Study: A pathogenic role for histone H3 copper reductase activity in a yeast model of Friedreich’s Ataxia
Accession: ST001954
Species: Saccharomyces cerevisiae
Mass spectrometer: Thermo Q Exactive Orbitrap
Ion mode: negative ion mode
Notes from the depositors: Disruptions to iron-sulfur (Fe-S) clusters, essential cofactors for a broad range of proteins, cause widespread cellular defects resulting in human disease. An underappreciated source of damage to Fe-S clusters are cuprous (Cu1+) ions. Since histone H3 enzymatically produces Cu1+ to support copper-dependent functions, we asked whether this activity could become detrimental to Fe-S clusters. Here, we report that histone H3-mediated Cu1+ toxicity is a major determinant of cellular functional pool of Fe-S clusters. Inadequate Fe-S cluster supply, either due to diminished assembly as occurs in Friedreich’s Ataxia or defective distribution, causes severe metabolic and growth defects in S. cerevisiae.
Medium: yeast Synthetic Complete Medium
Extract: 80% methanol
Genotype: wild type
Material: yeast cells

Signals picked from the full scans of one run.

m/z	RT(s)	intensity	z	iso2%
500.0826	670	3.1e4	-	-
96.0439	670	2.0e4	-	-
93.0331	670	2.0e4	-	-
481.9757	673	8.2e5	1	-
251.4689	673	1.4e5	2	-
264.9744	673	1.2e5	-	-
358.0534	673	1.2e5	-	-
503.9439	673	1.0e5	-	-
115.0385	673	9.6e4	-	-
145.0126	673	7.0e4	-	-
112.9595	673	4.0e4	-	-
626.0509	673	3.6e4	-	-
436.9641	673	3.3e4	-	-
99.0436	673	2.7e4	-	-
646.0710	673	2.5e4	-	-
191.0457	676	3.1e5	-	-
253.0855	676	8.9e4	-	-
154.9640	676	5.7e4	-	-
272.9717	676	4.9e4	-	-
579.9519	676	3.8e4	-	-
360.9697	676	3.2e4	-	-
116.9581	676	2.7e4	-	-
523.9971	676	2.1e4	-	-
235.0449	679	2.8e5	-	-
378.0584	679	1.2e5	-	-
502.0288	679	5.3e4	-	-
372.9930	679	3.1e4	-	-
187.0960	679	2.9e4	-	-
96.9648	679	2.7e4	-	-
91.0205	679	2.3e4	-	-
99.0185	679	2.0e4	-	-
152.0340	679	1.9e4	-	-
462.0654	682	3.8e5	-	-
230.5287	682	2.6e5	-	-
190.9824	682	1.8e5	-	-
368.9982	682	1.0e5	-	-
354.0424	682	1.0e5	-	-
348.0480	682	8.8e4	-	-
118.9500	682	5.6e4	-	-
254.9125	682	4.7e4	-	-
182.9708	682	4.3e4	-	-
136.9607	682	4.2e4	-	-
168.0264	682	3.3e4	-	-
176.0428	682	3.2e4	-	-
128.0377	682	3.0e4	-	-
136.9481	682	2.9e4	-	-
152.9257	682	1.9e4	-	-
205.9589	682	1.7e4	-	-
192.9894	682	1.6e4	-	-
100.9841	685	2.1e5	-	-
94.9915	685	4.7e4	-	-
233.1537	685	3.8e4	-	-
96.9713	685	2.7e4	-	-
286.0122	685	2.2e4	-	-
180.9509	685	2.0e4	-	-
316.0215	689	1.1e5	-	-
766.1207	689	6.1e4	-	-
144.9740	689	3.8e4	-	-
141.0177	689	2.8e4	-	-
615.1391	689	2.2e4	-	-
103.0134	689	2.2e4	-	-
206.0455	689	1.9e4	-	-
91.0287	689	1.7e4	-	-
135.0548	689	1.7e4	-	-
168.0486	692	6.9e4	-	-
154.9970	692	5.9e4	-	-
305.0441	692	4.0e4	-	-
72.9915	692	2.9e4	-	-
143.9141	692	2.3e4	-	-
220.1778	692	2.1e4	-	-
230.0062	692	1.8e4	-	-
210.5389	695	2.2e5	-	-
417.1251	695	1.8e5	-	-
247.0449	695	1.4e5	-	-
444.0681	695	9.5e4	-	-
683.1633	695	5.0e4	-	-
147.0661	695	3.9e4	-	-
338.0476	698	6.9e5	1	-
162.0393	698	4.1e5	-	-
170.9955	698	2.3e5	-	-
115.0021	698	1.8e5	-	-
194.9045	698	1.6e5	-	-
175.0598	698	1.2e5	-	-
239.1390	698	1.1e5	-	-
252.0382	698	1.1e5	-	-
272.0880	698	1.0e5	-	-
244.0218	698	9.6e4	-	-
203.0483	698	5.8e4	-	-
100.0024	698	3.6e4	-	-
194.9451	701	1.4e6	-	-
155.0642	701	6.4e5	-	-
404.0524	701	5.3e5	-	-
351.0587	701	5.1e5	-	-
253.0818	701	5.0e5	-	-
96.9586	701	5.0e5	-	-
237.1234	701	3.9e5	-	-
328.0573	701	3.6e5	-	-
147.0476	701	3.0e5	-	-
271.0927	701	1.7e5	-	-
314.9043	701	1.6e5	-	-
292.9225	701	1.5e5	-	-
221.0590	701	1.4e5	-	-
325.1604	701	1.4e5	-	-
426.0340	701	1.3e5	-	-
155.0574	701	1.1e5	-	-
359.0936	701	1.1e5	-	-
449.0358	701	8.3e4	-	-
406.0334	701	7.2e4	-	-
385.0147	701	6.7e4	-	-
399.1871	704	7.9e5	1	-
176.9345	704	4.1e5	-	-
216.9271	704	3.8e5	-	-
281.1068	704	3.3e5	-	-
273.1923	704	2.9e5	-	-
411.1488	704	2.4e5	-	-
307.1499	704	1.3e5	-	-
71.0117	704	1.3e5	-	-
433.1429	704	1.2e5	-	-
386.0318	707	2.3e5	-	-
219.0651	707	1.9e5	-	-
212.0880	707	1.1e5	-	-
281.0302	707	9.8e4	-	-
185.0893	710	1.2e6	-	-
229.0795	710	4.7e5	-	-
110.0709	710	3.6e5	-	-
331.1823	710	3.5e5	-	-
459.2771	710	2.9e5	-	-
347.1602	710	2.1e5	-	-
351.1816	710	1.0e5	-	-
521.9819	713	7.7e5	-	-
308.0563	713	5.4e5	-	-
356.1851	713	3.6e5	-	-
204.0324	713	3.4e5	-	-
690.0563	713	2.8e5	-	-
171.1125	713	2.5e5	-	-
340.1828	713	1.7e5	-	-
128.0701	713	1.3e5	-	-
353.1771	713	9.0e4	-	-
265.0562	716	1.2e6	-	-
248.0224	716	9.3e5	-	-
127.0496	716	7.0e5	-	-
365.0646	716	4.1e5	-	-
144.9572	716	3.8e5	-	-
401.9910	716	3.0e5	-	-
157.0969	716	2.6e5	-	-
139.0053	716	1.9e5	-	-
241.0850	716	1.7e5	-	-
227.2005	716	1.5e5	-	-
427.1259	716	1.4e5	-	-
166.9924	716	1.3e5	-	-
187.1073	716	1.3e5	-	-
203.0875	716	1.3e5	-	-
111.0072	719	3.7e5	-	-
117.9271	719	1.8e5	-	-
100.9321	719	8.5e4	-	-
114.9326	719	8.0e4	-	-
116.9270	722	1.4e6	-	-
271.0803	722	1.2e6	-	-
145.0606	722	1.1e6	-	-
169.0968	722	9.4e5	-	-
126.0545	722	4.5e5	-	-
131.0448	722	3.3e5	-	-
245.0222	722	2.1e5	-	-
170.9956	722	2.0e5	-	-
115.9193	722	1.6e5	-	-
87.0436	722	7.9e4	-	-
114.0181	722	5.8e4	-	-
319.2085	725	3.0e5	-	-
620.3045	725	2.0e5	-	-
186.1234	725	1.4e5	-	-
238.1073	725	1.1e5	-	-
103.9974	725	8.4e4	-	-
124.0389	725	5.7e4	-	-
212.0739	728	1.8e5	-	-
94.9915	728	6.4e4	-	-
173.1620	733	1.5e6	-	-
173.1663	733	5.4e5	-	-
173.0663	733	3.5e5	-	-
384.1910	733	2.7e5	-	-
347.0410	733	2.5e5	-	-
131.0409	733	1.9e5	-	-
131.0961	733	9.8e4	-	-
480.1868	733	8.9e4	-	-
173.1151	736	9.6e5	-	-
173.0827	736	7.2e5	-	-
521.3667	736	3.6e5	-	-
132.0780	736	2.7e5	-	-
131.0739	736	2.2e5	-	-
209.0799	736	2.0e5	-	-
347.1229	736	1.9e5	-	-
131.0598	736	1.5e5	-	-
793.4142	736	1.4e5	-	-
131.1002	736	1.3e5	-	-
164.0702	736	1.1e5	-	-
185.9632	736	1.1e5	-	-
988.1033	736	1.0e5	-	-
96.6169	736	9.4e4	-	-
201.0980	739	1.3e6	-	-
77.2721	739	1.0e6	-	-
390.2209	739	7.0e5	-	-
